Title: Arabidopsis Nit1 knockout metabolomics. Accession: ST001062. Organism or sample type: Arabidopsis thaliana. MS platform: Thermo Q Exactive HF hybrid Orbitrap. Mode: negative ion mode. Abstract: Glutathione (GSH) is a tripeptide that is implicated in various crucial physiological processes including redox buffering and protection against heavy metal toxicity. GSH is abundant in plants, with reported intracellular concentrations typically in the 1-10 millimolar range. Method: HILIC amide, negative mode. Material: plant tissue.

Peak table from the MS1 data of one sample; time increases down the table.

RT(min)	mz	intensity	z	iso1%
3.74	129.0183	1.6e6	-	-
3.74	61.9777	4.9e5	-	-
3.74	99.9246	3.6e5	-	-
3.75	144.9225	1.3e6	-	-
3.75	115.9196	1.1e6	-	-
3.75	132.8668	7.9e5	-	-
3.75	385.1144	6.4e5	-	-
3.75	101.9326	5.5e5	-	-
3.75	111.0076	4.5e5	1	5
3.75	85.0282	2.5e5	-	-
3.76	195.8104	2.8e6	1	3
3.76	159.0290	2.5e5	-	-
3.77	129.0182	1.7e6	-	-
3.77	99.0076	9.7e5	-	-
3.77	209.0663	3.7e5	-	-
3.77	516.1516	2.9e5	-	-
3.77	306.0469	2.8e5	-	-
3.78	61.9964	3.4e5	-	-
3.79	111.0076	4.1e5	-	-
3.79	101.0232	2.9e5	-	-
3.80	91.0025	1.9e6	-	-
3.80	128.0091	1.4e6	1	4
3.80	171.9462	4.5e5	-	-
3.81	344.0990	4.4e5	1	15
3.83	98.9380	2.8e5	-	-
3.83	101.9326	5.7e5	1	7
3.83	118.0215	4.7e5	-	-
3.83	152.0344	4.5e5	-	-
3.84	99.0076	1.2e6	-	-
3.84	128.0091	1.2e6	-	-
3.84	73.0282	9.7e5	-	-
3.87	144.9224	1.3e6	-	-
3.87	309.1194	2.9e5	1	24
3.87	122.0236	7.7e5	1	9
3.87	116.9274	7.5e5	-	-
3.87	395.1925	2.4e5	-	-
3.88	87.0075	2.3e6	-	-
3.88	468.1303	2.0e6	1	29
3.88	448.1828	1.3e6	1	18
3.88	498.1413	8.1e5	1	26
3.88	114.0185	8.0e5	-	-
3.88	431.1926	7.4e5	1	25
3.88	155.8647	4.0e5	-	-
3.88	71.0125	3.7e5	-	-
3.88	163.0603	2.6e5	-	-
3.89	116.9958	9.4e5	-	-
3.90	117.0406	1.2e6	-	-
3.90	116.9944	1.3e6	-	-
3.90	117.0142	1.0e6	-	-
3.91	87.0075	2.6e6	-	-
3.91	91.0024	1.9e6	-	-
3.91	119.0224	1.8e6	1	6
3.91	277.8610	1.0e6	-	-
3.91	281.8550	2.8e5	-	-
3.92	132.8668	9.9e5	-	-
3.92	153.8676	6.6e5	-	-
3.92	241.8842	3.4e5	-	-
3.92	100.0109	2.8e5	-	-
3.93	175.0604	5.1e5	-	-
3.94	216.9442	2.5e6	-	-
3.94	279.8581	8.9e5	-	-
3.94	114.0186	7.8e5	-	-
3.94	257.0281	6.3e5	1	20
3.94	200.0196	5.9e5	-	-
3.94	202.0175	3.5e5	-	-
3.94	149.0446	3.2e5	-	-
3.94	233.9343	2.4e5	-	-
3.94	325.1845	2.3e5	-	-
3.94	450.1624	2.3e5	-	-
3.94	394.0995	2.3e5	-	-
3.94	199.9413	2.2e5	-	-
3.94	187.9412	2.1e5	-	-
3.95	309.0466	9.8e5	1	12
3.95	235.9185	5.9e5	-	-
3.95	201.9964	5.3e5	-	-
3.95	189.0763	3.4e5	-	-
3.95	464.1776	3.1e5	1	12
3.96	377.1093	3.5e5	-	-
3.97	117.0220	2.2e6	-	-
3.97	117.0244	1.2e6	-	-
3.97	132.8668	1.0e6	-	-
3.97	254.0963	6.1e5	1	17
3.97	404.0694	2.9e5	1	15
3.97	213.0168	2.6e5	-	-
3.99	91.0025	1.8e6	-	-
3.99	144.9225	1.3e6	-	-
3.99	167.0455	5.3e5	-	-
3.99	240.0361	4.0e5	-	-
3.99	116.9964	4.0e5	-	-
3.99	243.0640	3.4e5	-	-
3.99	224.8686	2.9e5	-	-
4.00	134.8936	2.0e6	-	-
4.00	187.8604	8.2e5	-	-
4.00	161.0811	7.8e5	-	-
4.00	231.9315	6.8e5	-	-
4.00	101.0232	3.7e5	-	-
4.01	301.0317	2.7e5	-	-
4.01	135.8937	2.4e5	-	-
4.02	118.0216	2.0e6	-	-
4.02	101.9326	5.2e5	1	9
